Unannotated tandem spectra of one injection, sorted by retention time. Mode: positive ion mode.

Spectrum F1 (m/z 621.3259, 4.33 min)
| m/z | rel. int. |
|---|---|
| 109.065 | 7 |
| 126.092 | 6 |
| 140.072 | 6 |
| 255.149 | 7 |
| 273.157 | 7 |
| 295.240 | 6 |
| 299.140 | 31 |
| 301.156 | 17 |
| 302.156 | 7 |
| 333.183 | 18 |
| 337.099 | 12 |
| 346.191 | 13 |
| 347.198 | 7 |
| 348.206 | 7 |
| 388.205 | 6 |
| 391.187 | 6 |
| 392.204 | 6 |
| 405.212 | 8 |
| 406.210 | 18 |
| 407.219 | 6 |
| 440.319 | 7 |
| 443.209 | 8 |
| 447.209 | 8 |
| 460.159 | 6 |
| 464.173 | 6 |
| 464.224 | 33 |
| 465.225 | 50 |
| 466.232 | 9 |
| 571.289 | 6 |
| 583.314 | 6 |
| 589.302 | 100 |
| 590.309 | 33 |
| 591.305 | 7 |
| 618.393 | 6 |
| 619.332 | 9 |
| 619.381 | 13 |

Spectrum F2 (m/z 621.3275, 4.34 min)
| m/z | rel. int. |
|---|---|
| 126.097 | 5 |
| 139.075 | 5 |
| 198.137 | 6 |
| 205.084 | 6 |
| 231.115 | 6 |
| 240.131 | 7 |
| 285.159 | 6 |
| 297.119 | 5 |
| 299.138 | 20 |
| 301.155 | 9 |
| 331.168 | 7 |
| 333.183 | 13 |
| 337.103 | 15 |
| 346.189 | 14 |
| 347.194 | 5 |
| 365.144 | 5 |
| 365.176 | 6 |
| 382.190 | 6 |
| 392.200 | 12 |
| 407.183 | 5 |
| 421.243 | 6 |
| 462.200 | 7 |
| 464.218 | 44 |
| 465.225 | 24 |
| 466.233 | 16 |
| 480.215 | 5 |
| 542.717 | 6 |
| 571.300 | 9 |
| 589.247 | 9 |
| 589.299 | 100 |
| 590.301 | 38 |
| 591.318 | 7 |
| 592.330 | 5 |
| 593.326 | 6 |
| 618.433 | 6 |
| 619.325 | 9 |

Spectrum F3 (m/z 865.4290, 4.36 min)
| m/z | rel. int. |
|---|---|
| 168.104 | 9 |
| 180.103 | 30 |
| 207.125 | 9 |
| 217.118 | 7 |
| 241.102 | 7 |
| 279.121 | 6 |
| 293.187 | 9 |
| 299.173 | 8 |
| 303.167 | 12 |
| 311.159 | 7 |
| 345.183 | 34 |
| 371.191 | 7 |
| 383.125 | 6 |
| 446.337 | 7 |
| 448.156 | 9 |
| 449.166 | 8 |
| 450.218 | 8 |
| 453.217 | 13 |
| 470.272 | 33 |
| 471.267 | 16 |
| 487.278 | 8 |
| 507.281 | 8 |
| 537.248 | 6 |
| 561.376 | 7 |
| 573.244 | 10 |
| 595.259 | 11 |
| 595.346 | 100 |
| 596.353 | 47 |
| 597.357 | 15 |
| 649.340 | 6 |
| 700.392 | 7 |
| 733.734 | 7 |
| 745.425 | 7 |
| 808.366 | 7 |
| 824.155 | 10 |
| 863.474 | 7 |

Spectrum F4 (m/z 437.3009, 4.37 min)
| m/z | rel. int. |
|---|---|
| 98.094 | 4 |
| 121.100 | 6 |
| 135.123 | 4 |
| 141.065 | 48 |
| 155.065 | 5 |
| 175.148 | 6 |
| 177.085 | 6 |
| 180.113 | 4 |
| 187.106 | 6 |
| 189.113 | 6 |
| 207.068 | 4 |
| 207.139 | 6 |
| 211.091 | 4 |
| 213.129 | 5 |
| 217.124 | 6 |
| 221.145 | 6 |
| 246.159 | 4 |
| 250.086 | 4 |
| 261.039 | 4 |
| 273.155 | 4 |
| 283.180 | 4 |
| 285.164 | 4 |
| 293.183 | 4 |
| 311.140 | 5 |
| 321.106 | 4 |
| 337.219 | 6 |
| 381.246 | 4 |
| 382.237 | 4 |
| 383.239 | 5 |
| 404.245 | 5 |
| 418.258 | 4 |
| 422.283 | 4 |
| 435.201 | 4 |
| 435.239 | 14 |
| 435.267 | 18 |
| 437.300 | 100 |

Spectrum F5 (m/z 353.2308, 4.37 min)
| m/z | rel. int. |
|---|---|
| 83.083 | 7 |
| 105.031 | 8 |
| 105.069 | 12 |
| 125.091 | 13 |
| 133.103 | 9 |
| 155.102 | 7 |
| 160.074 | 7 |
| 181.132 | 9 |
| 190.969 | 8 |
| 199.168 | 7 |
| 201.007 | 8 |
| 209.136 | 8 |
| 225.169 | 8 |
| 243.061 | 9 |
| 245.049 | 7 |
| 253.070 | 8 |
| 273.011 | 8 |
| 289.179 | 8 |
| 289.211 | 7 |
| 293.143 | 8 |
| 293.175 | 12 |
| 295.189 | 7 |
| 297.068 | 7 |
| 298.184 | 15 |
| 306.195 | 9 |
| 309.039 | 7 |
| 315.164 | 9 |
| 333.209 | 8 |
| 337.207 | 7 |
| 342.716 | 7 |
| 347.160 | 7 |
| 349.427 | 10 |
| 351.171 | 23 |
| 351.216 | 95 |
| 351.250 | 22 |
| 353.233 | 100 |

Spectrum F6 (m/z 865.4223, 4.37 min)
| m/z | rel. int. |
|---|---|
| 129.151 | 11 |
| 133.100 | 10 |
| 149.094 | 12 |
| 175.111 | 11 |
| 180.098 | 14 |
| 181.105 | 11 |
| 194.083 | 19 |
| 285.165 | 14 |
| 286.211 | 11 |
| 299.140 | 11 |
| 337.699 | 11 |
| 344.168 | 12 |
| 345.180 | 48 |
| 351.212 | 10 |
| 393.151 | 10 |
| 400.183 | 14 |
| 422.267 | 11 |
| 446.231 | 10 |
| 469.243 | 11 |
| 470.259 | 55 |
| 471.272 | 16 |
| 498.309 | 10 |
| 505.234 | 12 |
| 519.270 | 12 |
| 520.202 | 10 |
| 547.208 | 10 |
| 571.280 | 12 |
| 573.250 | 18 |
| 574.264 | 12 |
| 589.209 | 10 |
| 594.356 | 11 |
| 595.343 | 100 |
| 596.340 | 45 |
| 802.280 | 13 |
| 863.380 | 24 |
| 863.529 | 10 |

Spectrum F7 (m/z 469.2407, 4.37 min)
| m/z | rel. int. |
|---|---|
| 81.068 | 12 |
| 95.085 | 13 |
| 137.057 | 12 |
| 141.119 | 10 |
| 153.095 | 21 |
| 161.095 | 12 |
| 199.107 | 11 |
| 201.125 | 10 |
| 201.165 | 10 |
| 210.068 | 13 |
| 215.142 | 10 |
| 223.166 | 13 |
| 227.146 | 11 |
| 247.166 | 12 |
| 261.115 | 23 |
| 268.086 | 13 |
| 287.187 | 13 |
| 294.177 | 16 |
| 297.185 | 12 |
| 303.201 | 13 |
| 317.217 | 14 |
| 343.107 | 11 |
| 346.303 | 12 |
| 377.254 | 12 |
| 396.203 | 14 |
| 406.329 | 11 |
| 417.302 | 13 |
| 449.284 | 11 |
| 451.224 | 15 |
| 451.335 | 11 |
| 466.283 | 17 |
| 466.332 | 24 |
| 466.772 | 16 |
| 467.236 | 31 |
| 467.273 | 25 |
| 469.243 | 100 |

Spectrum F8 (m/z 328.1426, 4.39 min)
| m/z | rel. int. |
|---|---|
| 83.087 | 5 |
| 107.087 | 6 |
| 117.054 | 3 |
| 151.114 | 4 |
| 155.092 | 4 |
| 163.110 | 8 |
| 201.093 | 6 |
| 208.101 | 14 |
| 209.107 | 11 |
| 215.107 | 5 |
| 216.110 | 7 |
| 224.114 | 6 |
| 229.100 | 4 |
| 233.152 | 5 |
| 238.111 | 31 |
| 239.116 | 4 |
| 241.760 | 4 |
| 245.118 | 13 |
| 245.194 | 4 |
| 257.201 | 4 |
| 262.123 | 6 |
| 268.124 | 43 |
| 275.200 | 8 |
| 280.116 | 4 |
| 289.088 | 4 |
| 293.214 | 21 |
| 297.126 | 5 |
| 298.134 | 31 |
| 299.133 | 12 |
| 303.691 | 4 |
| 310.203 | 7 |
| 310.270 | 4 |
| 311.218 | 4 |
| 311.271 | 4 |
| 324.207 | 5 |
| 328.145 | 100 |

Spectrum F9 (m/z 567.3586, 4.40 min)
| m/z | rel. int. |
|---|---|
| 131.045 | 4 |
| 135.120 | 6 |
| 141.104 | 5 |
| 146.087 | 4 |
| 148.119 | 5 |
| 163.078 | 6 |
| 165.090 | 4 |
| 180.101 | 100 |
| 181.108 | 8 |
| 248.159 | 4 |
| 257.072 | 4 |
| 257.169 | 9 |
| 287.045 | 4 |
| 290.188 | 4 |
| 291.069 | 5 |
| 305.166 | 5 |
| 305.197 | 17 |
| 306.181 | 6 |
| 321.226 | 5 |
| 331.166 | 5 |
| 337.103 | 8 |
| 345.218 | 5 |
| 373.246 | 4 |
| 375.166 | 5 |
| 413.220 | 6 |
| 424.209 | 5 |
| 465.268 | 5 |
| 490.065 | 5 |
| 490.349 | 5 |
| 532.324 | 4 |
| 548.973 | 4 |
| 560.699 | 4 |
| 564.356 | 14 |
| 565.282 | 7 |
| 565.366 | 45 |
| 567.354 | 10 |

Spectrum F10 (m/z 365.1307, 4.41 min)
| m/z | rel. int. |
|---|---|
| 119.011 | 44 |
| 119.086 | 67 |
| 123.079 | 73 |
| 137.134 | 45 |
| 144.051 | 37 |
| 147.079 | 47 |
| 149.107 | 47 |
| 163.149 | 52 |
| 165.090 | 53 |
| 169.102 | 38 |
| 172.955 | 44 |
| 182.098 | 45 |
| 189.100 | 36 |
| 201.163 | 34 |
| 202.084 | 45 |
| 206.051 | 45 |
| 212.126 | 34 |
| 213.134 | 36 |
| 221.136 | 42 |
| 225.095 | 100 |
| 243.099 | 51 |
| 259.139 | 41 |
| 265.155 | 38 |
| 284.117 | 37 |
| 285.205 | 40 |
| 290.170 | 37 |
| 298.168 | 49 |
| 313.102 | 42 |
| 329.197 | 34 |
| 332.183 | 41 |
| 333.202 | 34 |
| 335.203 | 49 |
| 345.204 | 53 |
| 347.236 | 41 |
| 363.172 | 66 |
| 363.211 | 47 |

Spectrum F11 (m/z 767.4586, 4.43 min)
| m/z | rel. int. |
|---|---|
| 126.090 | 9 |
| 180.101 | 4 |
| 238.057 | 4 |
| 238.164 | 4 |
| 272.165 | 5 |
| 299.133 | 4 |
| 301.155 | 5 |
| 303.169 | 100 |
| 304.175 | 18 |
| 322.198 | 6 |
| 332.186 | 38 |
| 333.188 | 15 |
| 346.174 | 4 |
| 350.200 | 28 |
| 352.197 | 5 |
| 363.187 | 5 |
| 381.179 | 5 |
| 422.251 | 4 |
| 423.198 | 5 |
| 435.277 | 4 |
| 443.233 | 4 |
| 453.685 | 5 |
| 457.267 | 20 |
| 475.223 | 6 |
| 475.279 | 28 |
| 476.280 | 5 |
| 495.249 | 4 |
| 499.293 | 5 |
| 597.148 | 5 |
| 622.347 | 11 |
| 748.423 | 6 |
| 749.432 | 8 |
| 751.446 | 6 |
| 763.411 | 6 |
| 765.430 | 7 |
| 765.464 | 8 |

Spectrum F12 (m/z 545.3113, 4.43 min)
| m/z | rel. int. |
|---|---|
| 126.092 | 2 |
| 153.088 | 2 |
| 203.117 | 2 |
| 211.125 | 2 |
| 212.130 | 3 |
| 227.126 | 2 |
| 227.155 | 2 |
| 237.152 | 2 |
| 239.159 | 2 |
| 240.126 | 3 |
| 243.152 | 3 |
| 255.150 | 47 |
| 256.157 | 6 |
| 271.142 | 5 |
| 305.157 | 4 |
| 318.158 | 2 |
| 319.166 | 6 |
| 320.181 | 4 |
| 333.183 | 3 |
| 334.195 | 7 |
| 337.105 | 15 |
| 338.111 | 4 |
| 347.197 | 3 |
| 348.204 | 5 |
| 349.211 | 4 |
| 362.224 | 10 |
| 363.234 | 3 |
| 393.208 | 3 |
| 420.228 | 8 |
| 421.237 | 5 |
| 422.245 | 100 |
| 423.247 | 22 |
| 424.250 | 7 |
| 543.337 | 2 |
| 545.311 | 15 |

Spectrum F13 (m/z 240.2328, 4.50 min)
| m/z | rel. int. |
|---|---|
| 81.071 | 3 |
| 95.085 | 5 |
| 105.034 | 14 |
| 106.038 | 5 |
| 117.092 | 3 |
| 121.095 | 2 |
| 125.097 | 5 |
| 133.100 | 3 |
| 143.083 | 3 |
| 163.029 | 2 |
| 163.078 | 31 |
| 164.076 | 2 |
| 165.063 | 4 |
| 165.994 | 3 |
| 169.037 | 3 |
| 177.096 | 2 |
| 180.105 | 2 |
| 183.171 | 5 |
| 194.111 | 3 |
| 196.955 | 2 |
| 197.120 | 3 |
| 201.155 | 3 |
| 203.014 | 4 |
| 216.118 | 2 |
| 217.089 | 2 |
| 222.133 | 2 |
| 223.136 | 2 |
| 235.243 | 2 |
| 240.235 | 100 |

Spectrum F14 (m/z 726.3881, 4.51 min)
| m/z | rel. int. |
|---|---|
| 126.089 | 11 |
| 133.089 | 8 |
| 150.090 | 13 |
| 180.103 | 7 |
| 211.097 | 8 |
| 211.124 | 7 |
| 285.154 | 7 |
| 293.187 | 8 |
| 309.125 | 22 |
| 314.160 | 9 |
| 343.168 | 17 |
| 344.171 | 20 |
| 345.184 | 8 |
| 359.143 | 7 |
| 383.165 | 8 |
| 398.187 | 8 |
| 407.156 | 7 |
| 409.224 | 7 |
| 415.170 | 9 |
| 416.196 | 25 |
| 434.224 | 7 |
| 541.280 | 29 |
| 545.316 | 7 |
| 583.297 | 8 |
| 598.303 | 7 |
| 599.285 | 11 |
| 600.286 | 12 |
| 601.302 | 16 |
| 690.365 | 8 |
| 708.372 | 12 |
| 723.317 | 9 |
| 723.364 | 7 |
| 723.419 | 7 |
| 723.871 | 9 |
| 724.405 | 7 |
| 726.395 | 100 |

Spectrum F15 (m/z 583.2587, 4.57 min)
| m/z | rel. int. |
|---|---|
| 126.089 | 2 |
| 151.077 | 3 |
| 197.078 | 2 |
| 209.110 | 3 |
| 238.109 | 3 |
| 267.152 | 4 |
| 284.112 | 2 |
| 293.196 | 2 |
| 297.122 | 29 |
| 298.122 | 5 |
| 299.136 | 4 |
| 316.162 | 2 |
| 337.103 | 4 |
| 345.182 | 2 |
| 352.197 | 2 |
| 353.155 | 2 |
| 355.192 | 2 |
| 400.181 | 2 |
| 402.172 | 2 |
| 423.199 | 3 |
| 434.175 | 2 |
| 435.182 | 2 |
| 464.204 | 2 |
| 513.244 | 2 |
| 545.343 | 2 |
| 547.253 | 2 |
| 551.334 | 2 |
| 562.851 | 2 |
| 564.217 | 3 |
| 565.311 | 2 |
| 567.326 | 2 |
| 580.340 | 5 |
| 581.256 | 3 |
| 581.317 | 5 |
| 581.361 | 8 |
| 583.259 | 100 |

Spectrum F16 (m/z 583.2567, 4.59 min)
| m/z | rel. int. |
|---|---|
| 141.041 | 8 |
| 171.112 | 10 |
| 194.053 | 7 |
| 201.054 | 11 |
| 220.107 | 8 |
| 225.107 | 8 |
| 251.164 | 8 |
| 253.131 | 13 |
| 267.081 | 8 |
| 271.134 | 10 |
| 279.107 | 8 |
| 285.065 | 12 |
| 297.124 | 38 |
| 298.116 | 14 |
| 299.135 | 16 |
| 322.839 | 9 |
| 323.183 | 8 |
| 337.107 | 16 |
| 337.194 | 9 |
| 338.220 | 9 |
| 359.230 | 13 |
| 378.108 | 9 |
| 387.167 | 9 |
| 465.216 | 10 |
| 466.259 | 10 |
| 470.249 | 8 |
| 506.336 | 8 |
| 525.278 | 9 |
| 549.287 | 13 |
| 550.378 | 9 |
| 567.285 | 12 |
| 580.274 | 8 |
| 580.335 | 17 |
| 581.253 | 19 |
| 581.355 | 49 |
| 583.264 | 100 |

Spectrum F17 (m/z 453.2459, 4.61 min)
| m/z | rel. int. |
|---|---|
| 95.084 | 9 |
| 109.097 | 4 |
| 121.101 | 4 |
| 133.077 | 4 |
| 149.061 | 7 |
| 150.142 | 4 |
| 160.128 | 4 |
| 173.134 | 4 |
| 183.017 | 4 |
| 186.143 | 4 |
| 188.103 | 4 |
| 195.109 | 4 |
| 207.136 | 4 |
| 229.164 | 4 |
| 230.163 | 4 |
| 247.094 | 4 |
| 248.089 | 4 |
| 257.149 | 6 |
| 290.160 | 5 |
| 294.213 | 4 |
| 330.812 | 5 |
| 340.194 | 5 |
| 340.266 | 4 |
| 379.659 | 4 |
| 399.316 | 5 |
| 408.195 | 4 |
| 414.296 | 10 |
| 417.331 | 5 |
| 433.331 | 7 |
| 434.278 | 5 |
| 450.272 | 6 |
| 451.191 | 4 |
| 451.231 | 7 |
| 451.279 | 12 |
| 451.358 | 6 |
| 453.245 | 100 |

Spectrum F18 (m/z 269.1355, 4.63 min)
| m/z | rel. int. |
|---|---|
| 83.080 | 6 |
| 105.067 | 5 |
| 120.995 | 4 |
| 128.980 | 5 |
| 131.085 | 7 |
| 133.099 | 5 |
| 137.098 | 7 |
| 139.106 | 8 |
| 161.131 | 8 |
| 162.127 | 6 |
| 189.041 | 6 |
| 190.966 | 5 |
| 191.181 | 4 |
| 196.106 | 5 |
| 207.105 | 6 |
| 208.995 | 4 |
| 212.026 | 6 |
| 217.043 | 5 |
| 222.089 | 6 |
| 233.072 | 4 |
| 234.103 | 5 |
| 237.112 | 10 |
| 249.176 | 6 |
| 251.164 | 5 |
| 257.034 | 7 |
| 259.128 | 5 |
| 267.094 | 5 |
| 269.139 | 100 |

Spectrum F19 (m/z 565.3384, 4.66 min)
| m/z | rel. int. |
|---|---|
| 121.101 | 6 |
| 126.091 | 7 |
| 138.093 | 8 |
| 147.114 | 6 |
| 180.103 | 68 |
| 181.107 | 13 |
| 185.115 | 7 |
| 187.109 | 9 |
| 227.119 | 9 |
| 247.181 | 10 |
| 257.063 | 6 |
| 257.099 | 6 |
| 259.187 | 8 |
| 261.158 | 19 |
| 291.170 | 10 |
| 293.177 | 7 |
| 305.185 | 12 |
| 306.192 | 6 |
| 307.198 | 7 |
| 311.212 | 6 |
| 333.180 | 6 |
| 337.102 | 9 |
| 380.237 | 8 |
| 409.198 | 7 |
| 410.143 | 6 |
| 440.254 | 7 |
| 508.219 | 6 |
| 545.321 | 8 |
| 546.234 | 7 |
| 546.316 | 6 |
| 546.376 | 9 |
| 549.413 | 8 |
| 562.248 | 6 |
| 562.357 | 16 |
| 563.266 | 9 |
| 563.357 | 100 |

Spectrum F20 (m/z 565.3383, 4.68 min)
| m/z | rel. int. |
|---|---|
| 140.947 | 7 |
| 168.107 | 10 |
| 171.095 | 8 |
| 180.102 | 29 |
| 199.144 | 9 |
| 213.020 | 7 |
| 219.102 | 6 |
| 235.133 | 13 |
| 237.144 | 8 |
| 243.120 | 7 |
| 245.164 | 8 |
| 261.162 | 6 |
| 273.181 | 7 |
| 291.167 | 8 |
| 305.187 | 28 |
| 313.168 | 6 |
| 337.108 | 9 |
| 344.172 | 9 |
| 351.215 | 9 |
| 364.172 | 9 |
| 370.975 | 7 |
| 384.271 | 7 |
| 420.222 | 7 |
| 421.234 | 13 |
| 447.250 | 7 |
| 465.225 | 7 |
| 484.516 | 9 |
| 524.180 | 7 |
| 528.320 | 8 |
| 545.319 | 20 |
| 547.374 | 13 |
| 562.315 | 20 |
| 562.397 | 7 |
| 563.261 | 11 |
| 563.362 | 100 |
| 563.417 | 9 |

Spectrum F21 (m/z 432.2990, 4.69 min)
| m/z | rel. int. |
|---|---|
| 93.069 | 12 |
| 116.994 | 6 |
| 121.033 | 7 |
| 135.083 | 5 |
| 136.031 | 5 |
| 136.061 | 91 |
| 137.043 | 20 |
| 137.075 | 6 |
| 139.048 | 23 |
| 142.127 | 5 |
| 167.086 | 7 |
| 180.112 | 6 |
| 196.120 | 6 |
| 201.117 | 8 |
| 217.085 | 6 |
| 221.087 | 6 |
| 223.147 | 7 |
| 223.172 | 6 |
| 233.182 | 6 |
| 255.176 | 5 |
| 257.212 | 5 |
| 258.214 | 16 |
| 274.221 | 7 |
| 288.145 | 6 |
| 297.145 | 12 |
| 306.202 | 6 |
| 331.164 | 6 |
| 381.263 | 6 |
| 389.221 | 7 |
| 397.317 | 10 |
| 409.060 | 5 |
| 411.223 | 6 |
| 413.252 | 8 |
| 414.288 | 14 |
| 430.281 | 6 |
| 432.299 | 100 |

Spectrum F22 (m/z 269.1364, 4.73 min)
| m/z | rel. int. |
|---|---|
| 99.077 | 6 |
| 123.044 | 7 |
| 137.096 | 6 |
| 148.124 | 9 |
| 150.100 | 7 |
| 151.074 | 6 |
| 153.058 | 6 |
| 165.130 | 9 |
| 171.128 | 9 |
| 181.001 | 7 |
| 196.084 | 7 |
| 198.037 | 8 |
| 208.994 | 5 |
| 209.061 | 11 |
| 209.117 | 29 |
| 211.038 | 7 |
| 211.083 | 8 |
| 213.078 | 8 |
| 216.115 | 6 |
| 234.112 | 6 |
| 245.069 | 5 |
| 251.144 | 12 |
| 258.149 | 8 |
| 267.155 | 20 |
| 269.134 | 100 |

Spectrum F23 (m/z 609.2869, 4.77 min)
| m/z | rel. int. |
|---|---|
| 150.092 | 3 |
| 187.143 | 3 |
| 189.117 | 6 |
| 209.081 | 5 |
| 257.159 | 3 |
| 258.091 | 3 |
| 274.142 | 3 |
| 285.144 | 3 |
| 293.178 | 4 |
| 295.166 | 4 |
| 303.156 | 3 |
| 314.126 | 3 |
| 335.876 | 3 |
| 337.102 | 9 |
| 337.193 | 3 |
| 365.132 | 6 |
| 366.142 | 3 |
| 371.259 | 3 |
| 421.187 | 5 |
| 423.197 | 7 |
| 424.217 | 3 |
| 432.664 | 4 |
| 503.369 | 3 |
| 549.305 | 3 |
| 569.340 | 3 |
| 570.347 | 3 |
| 571.333 | 3 |
| 576.210 | 3 |
| 589.310 | 4 |
| 592.304 | 3 |
| 606.289 | 4 |
| 606.353 | 7 |
| 606.409 | 4 |
| 607.320 | 7 |
| 607.397 | 6 |
| 609.289 | 100 |

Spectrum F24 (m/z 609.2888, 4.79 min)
| m/z | rel. int. |
|---|---|
| 121.099 | 9 |
| 157.085 | 11 |
| 197.009 | 10 |
| 203.105 | 11 |
| 219.220 | 9 |
| 239.133 | 10 |
| 257.158 | 11 |
| 261.111 | 11 |
| 264.089 | 9 |
| 267.142 | 15 |
| 267.198 | 14 |
| 274.123 | 9 |
| 275.163 | 9 |
| 277.205 | 12 |
| 280.172 | 11 |
| 291.121 | 11 |
| 293.210 | 10 |
| 294.176 | 13 |
| 336.003 | 11 |
| 337.105 | 18 |
| 343.126 | 9 |
| 383.167 | 19 |
| 385.188 | 11 |
| 399.231 | 13 |
| 403.148 | 9 |
| 421.188 | 22 |
| 465.198 | 9 |
| 490.260 | 10 |
| 572.358 | 13 |
| 595.313 | 14 |
| 603.353 | 10 |
| 606.308 | 18 |
| 606.368 | 23 |
| 607.315 | 31 |
| 607.380 | 37 |
| 609.292 | 100 |

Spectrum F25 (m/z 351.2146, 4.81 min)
| m/z | rel. int. |
|---|---|
| 79.053 | 5 |
| 119.094 | 5 |
| 121.065 | 5 |
| 134.989 | 6 |
| 141.129 | 6 |
| 161.130 | 8 |
| 163.129 | 9 |
| 165.018 | 7 |
| 166.086 | 5 |
| 178.993 | 10 |
| 179.106 | 8 |
| 179.152 | 8 |
| 183.135 | 6 |
| 190.071 | 6 |
| 191.147 | 5 |
| 194.103 | 7 |
| 195.103 | 5 |
| 207.059 | 6 |
| 209.113 | 8 |
| 213.079 | 6 |
| 236.137 | 6 |
| 246.922 | 6 |
| 247.133 | 10 |
| 264.163 | 5 |
| 265.107 | 6 |
| 286.209 | 6 |
| 300.096 | 5 |
| 328.228 | 8 |
| 331.218 | 6 |
| 332.223 | 7 |
| 333.170 | 8 |
| 334.297 | 7 |
| 340.686 | 7 |
| 349.197 | 22 |
| 349.248 | 12 |
| 351.213 | 100 |

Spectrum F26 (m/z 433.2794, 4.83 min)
| m/z | rel. int. |
|---|---|
| 99.080 | 12 |
| 115.058 | 7 |
| 125.092 | 12 |
| 133.062 | 26 |
| 133.098 | 10 |
| 134.068 | 7 |
| 137.045 | 100 |
| 145.103 | 10 |
| 149.131 | 11 |
| 150.098 | 7 |
| 163.109 | 6 |
| 171.102 | 6 |
| 171.130 | 7 |
| 173.131 | 6 |
| 197.054 | 9 |
| 202.128 | 6 |
| 241.195 | 9 |
| 271.210 | 9 |
| 275.211 | 7 |
| 279.121 | 7 |
| 285.112 | 7 |
| 286.186 | 6 |
| 297.136 | 12 |
| 317.242 | 7 |
| 320.083 | 8 |
| 331.215 | 6 |
| 334.674 | 9 |
| 413.314 | 8 |
| 415.245 | 11 |
| 415.323 | 6 |
| 416.281 | 8 |
| 417.265 | 15 |
| 431.226 | 10 |
| 431.268 | 10 |
| 431.313 | 19 |
| 433.282 | 52 |

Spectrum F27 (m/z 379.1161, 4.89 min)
| m/z | rel. int. |
|---|---|
| 97.053 | 5 |
| 115.117 | 8 |
| 129.072 | 6 |
| 133.052 | 7 |
| 136.123 | 5 |
| 137.065 | 5 |
| 144.149 | 5 |
| 163.111 | 7 |
| 177.091 | 5 |
| 179.053 | 6 |
| 185.100 | 5 |
| 197.112 | 6 |
| 197.156 | 5 |
| 210.118 | 6 |
| 217.042 | 5 |
| 220.131 | 5 |
| 229.077 | 5 |
| 246.186 | 6 |
| 247.177 | 5 |
| 259.134 | 5 |
| 267.143 | 10 |
| 271.202 | 5 |
| 296.209 | 5 |
| 297.219 | 4 |
| 299.202 | 4 |
| 317.117 | 6 |
| 341.039 | 5 |
| 341.074 | 4 |
| 344.218 | 4 |
| 359.215 | 4 |
| 360.278 | 5 |
| 361.241 | 6 |
| 364.292 | 5 |
| 377.232 | 14 |
| 377.270 | 5 |
| 379.113 | 100 |

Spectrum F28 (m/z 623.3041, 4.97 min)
| m/z | rel. int. |
|---|---|
| 105.070 | 1 |
| 109.071 | 2 |
| 125.091 | 2 |
| 180.100 | 3 |
| 209.079 | 6 |
| 211.090 | 3 |
| 211.215 | 2 |
| 213.110 | 3 |
| 227.136 | 2 |
| 228.130 | 2 |
| 233.079 | 2 |
| 236.080 | 2 |
| 245.149 | 1 |
| 247.089 | 2 |
| 278.223 | 2 |
| 309.192 | 1 |
| 309.262 | 4 |
| 322.028 | 2 |
| 323.674 | 1 |
| 332.245 | 2 |
| 337.106 | 3 |
| 339.253 | 2 |
| 380.037 | 2 |
| 401.246 | 2 |
| 425.205 | 1 |
| 435.200 | 10 |
| 437.215 | 3 |
| 438.217 | 2 |
| 494.264 | 2 |
| 589.303 | 2 |
| 603.342 | 2 |
| 620.346 | 3 |
| 621.325 | 3 |
| 621.374 | 3 |
| 621.422 | 9 |
| 623.306 | 100 |

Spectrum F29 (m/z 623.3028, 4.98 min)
| m/z | rel. int. |
|---|---|
| 125.103 | 3 |
| 180.104 | 5 |
| 189.120 | 3 |
| 209.079 | 8 |
| 233.082 | 3 |
| 245.138 | 4 |
| 249.149 | 4 |
| 289.169 | 3 |
| 295.132 | 3 |
| 307.160 | 3 |
| 307.192 | 6 |
| 309.166 | 3 |
| 309.200 | 4 |
| 329.230 | 3 |
| 337.112 | 8 |
| 349.986 | 2 |
| 365.127 | 4 |
| 368.240 | 2 |
| 435.195 | 5 |
| 437.212 | 4 |
| 438.216 | 6 |
| 487.367 | 3 |
| 497.060 | 3 |
| 498.290 | 3 |
| 506.242 | 2 |
| 587.296 | 3 |
| 593.321 | 2 |
| 607.336 | 3 |
| 611.804 | 3 |
| 620.034 | 3 |
| 620.326 | 7 |
| 620.379 | 6 |
| 620.413 | 5 |
| 621.316 | 5 |
| 621.417 | 9 |
| 623.306 | 100 |

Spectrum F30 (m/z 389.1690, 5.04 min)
| m/z | rel. int. |
|---|---|
| 105.034 | 15 |
| 107.088 | 11 |
| 111.072 | 13 |
| 113.062 | 11 |
| 145.102 | 30 |
| 147.115 | 20 |
| 151.131 | 12 |
| 157.102 | 14 |
| 159.116 | 21 |
| 162.091 | 13 |
| 167.117 | 11 |
| 177.033 | 15 |
| 178.988 | 13 |
| 187.067 | 12 |
| 203.144 | 18 |
| 213.163 | 13 |
| 215.180 | 16 |
| 239.184 | 16 |
| 244.136 | 18 |
| 251.117 | 11 |
| 265.135 | 12 |
| 305.079 | 12 |
| 325.260 | 44 |
| 326.250 | 19 |
| 331.265 | 11 |
| 333.104 | 17 |
| 335.222 | 19 |
| 353.246 | 30 |
| 353.288 | 15 |
| 354.255 | 11 |
| 355.263 | 34 |
| 370.296 | 20 |
| 371.258 | 100 |
| 372.271 | 48 |
| 378.241 | 16 |
| 386.728 | 11 |

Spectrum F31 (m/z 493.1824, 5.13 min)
| m/z | rel. int. |
|---|---|
| 107.086 | 18 |
| 117.064 | 15 |
| 145.104 | 15 |
| 146.083 | 13 |
| 149.060 | 28 |
| 149.097 | 43 |
| 156.077 | 16 |
| 161.101 | 19 |
| 166.099 | 14 |
| 175.147 | 17 |
| 185.128 | 18 |
| 189.165 | 16 |
| 202.099 | 12 |
| 203.146 | 18 |
| 219.139 | 19 |
| 219.172 | 15 |
| 237.151 | 16 |
| 255.169 | 14 |
| 282.988 | 14 |
| 285.161 | 24 |
| 301.217 | 13 |
| 341.239 | 25 |
| 349.239 | 16 |
| 439.286 | 13 |
| 441.302 | 14 |
| 443.311 | 14 |
| 457.290 | 13 |
| 459.284 | 18 |
| 470.243 | 12 |
| 475.308 | 17 |
| 477.291 | 21 |
| 477.319 | 33 |
| 479.366 | 14 |
| 491.265 | 29 |
| 491.300 | 39 |
| 493.178 | 100 |

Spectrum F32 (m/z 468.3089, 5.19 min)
| m/z | rel. int. |
|---|---|
| 86.095 | 6 |
| 104.107 | 17 |
| 125.001 | 5 |
| 153.090 | 5 |
| 155.072 | 4 |
| 181.089 | 4 |
| 184.071 | 35 |
| 185.075 | 10 |
| 195.134 | 4 |
| 245.174 | 5 |
| 253.165 | 4 |
| 275.129 | 4 |
| 279.243 | 5 |
| 282.281 | 6 |
| 285.169 | 4 |
| 285.244 | 7 |
| 287.206 | 4 |
| 306.214 | 4 |
| 310.240 | 5 |
| 350.310 | 12 |
| 351.308 | 6 |
| 363.261 | 4 |
| 403.283 | 5 |
| 413.261 | 4 |
| 415.283 | 7 |
| 433.303 | 6 |
| 440.778 | 4 |
| 449.250 | 4 |
| 449.287 | 6 |
| 450.302 | 5 |
| 451.298 | 4 |
| 465.243 | 5 |
| 465.284 | 6 |
| 466.285 | 4 |
| 466.550 | 4 |
| 468.311 | 100 |

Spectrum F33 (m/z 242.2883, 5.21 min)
| m/z | rel. int. |
|---|---|
| 85.103 | 3 |
| 95.049 | 3 |
| 95.082 | 5 |
| 109.099 | 5 |
| 123.077 | 4 |
| 140.002 | 3 |
| 155.111 | 3 |
| 156.056 | 4 |
| 160.126 | 4 |
| 160.949 | 3 |
| 177.172 | 4 |
| 179.175 | 3 |
| 183.173 | 3 |
| 196.188 | 5 |
| 197.014 | 5 |
| 205.192 | 3 |
| 219.144 | 3 |
| 222.109 | 7 |
| 223.172 | 4 |
| 239.003 | 2 |
| 242.285 | 100 |

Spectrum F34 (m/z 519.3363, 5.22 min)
| m/z | rel. int. |
|---|---|
| 93.068 | 4 |
| 107.092 | 7 |
| 121.103 | 8 |
| 131.086 | 3 |
| 135.114 | 4 |
| 141.066 | 22 |
| 157.101 | 4 |
| 159.121 | 4 |
| 173.130 | 4 |
| 247.188 | 4 |
| 249.997 | 4 |
| 253.181 | 4 |
| 264.266 | 6 |
| 281.022 | 4 |
| 329.188 | 3 |
| 333.199 | 4 |
| 363.296 | 4 |
| 393.187 | 4 |
| 401.258 | 5 |
| 410.192 | 3 |
| 417.305 | 6 |
| 458.303 | 3 |
| 471.299 | 3 |
| 485.325 | 4 |
| 487.362 | 6 |
| 501.315 | 9 |
| 502.293 | 8 |
| 503.340 | 8 |
| 507.495 | 5 |
| 516.314 | 4 |
| 516.425 | 4 |
| 516.789 | 5 |
| 517.173 | 4 |
| 517.321 | 20 |
| 517.390 | 24 |
| 519.332 | 100 |

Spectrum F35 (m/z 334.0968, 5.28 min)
| m/z | rel. int. |
|---|---|
| 105.033 | 12 |
| 149.060 | 100 |
| 150.063 | 14 |
| 197.013 | 2 |
| 334.097 | 14 |

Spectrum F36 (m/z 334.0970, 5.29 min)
| m/z | rel. int. |
|---|---|
| 105.033 | 9 |
| 149.060 | 100 |
| 150.063 | 14 |
| 197.013 | 3 |
| 334.097 | 18 |

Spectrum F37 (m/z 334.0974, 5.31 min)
| m/z | rel. int. |
|---|---|
| 105.033 | 13 |
| 149.060 | 100 |
| 150.064 | 14 |
| 215.023 | 4 |
| 334.097 | 21 |

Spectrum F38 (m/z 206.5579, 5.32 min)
| m/z | rel. int. |
|---|---|
| 95.049 | 6 |
| 101.085 | 5 |
| 105.032 | 100 |
| 106.040 | 5 |
| 107.056 | 7 |
| 124.086 | 4 |
| 128.924 | 7 |
| 132.075 | 6 |
| 136.049 | 5 |
| 139.077 | 6 |
| 148.087 | 21 |
| 150.950 | 6 |
| 150.981 | 9 |
| 155.021 | 6 |
| 160.990 | 10 |
| 165.111 | 20 |
| 166.099 | 8 |
| 166.117 | 6 |
| 167.097 | 7 |
| 176.994 | 5 |
| 179.003 | 12 |
| 191.026 | 5 |
| 194.093 | 6 |
| 195.050 | 9 |
| 195.980 | 11 |
| 197.012 | 31 |
| 198.008 | 6 |
| 204.050 | 18 |

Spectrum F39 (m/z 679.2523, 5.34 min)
| m/z | rel. int. |
|---|---|
| 337.105 | 47 |
| 338.104 | 7 |
| 361.241 | 2 |
| 365.136 | 100 |
| 365.236 | 3 |
| 366.140 | 21 |
| 367.143 | 5 |
| 677.355 | 3 |
| 677.451 | 5 |

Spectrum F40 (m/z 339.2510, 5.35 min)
| m/z | rel. int. |
|---|---|
| 337.105 | 100 |
| 339.251 | 11 |

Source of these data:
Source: Homo sapiens
Instrument: maXis
Material: feces
Data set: Danone fermentation study
